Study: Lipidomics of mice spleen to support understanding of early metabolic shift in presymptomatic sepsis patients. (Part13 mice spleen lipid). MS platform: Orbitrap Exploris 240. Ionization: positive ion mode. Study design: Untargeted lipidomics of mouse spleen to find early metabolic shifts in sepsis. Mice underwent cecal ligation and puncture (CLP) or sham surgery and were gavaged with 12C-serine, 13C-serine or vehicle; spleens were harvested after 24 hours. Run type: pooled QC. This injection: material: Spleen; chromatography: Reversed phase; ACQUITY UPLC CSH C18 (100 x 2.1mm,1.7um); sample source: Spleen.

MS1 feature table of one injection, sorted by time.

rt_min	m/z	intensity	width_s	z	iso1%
16.70	958.880	7.1e5	5	1	65
16.72	1084.326	5.1e5	3	2	210
16.75	1285.359	6.0e5	4	2	249
16.84	1322.869	1.1e6	3	2	181
16.91	1158.845	5.2e5	3	2	148
16.96	852.801	8.7e5	5	1	60
16.96	908.864	5.1e5	5	1	61
17.22	880.832	6.2e5	4	1	62
20.80	228.105	7.9e5	186	-	-
20.97	388.394	3.6e6	198	1	31
20.97	361.366	5.3e5	14	1	11
21.01	295.957	5.5e5	7	1	8
21.02	226.952	1.4e6	8	1	5
21.02	430.914	6.5e5	7	1	8
21.04	288.922	8.0e5	12	1	4
21.38	388.394	5.5e5	3	1	33
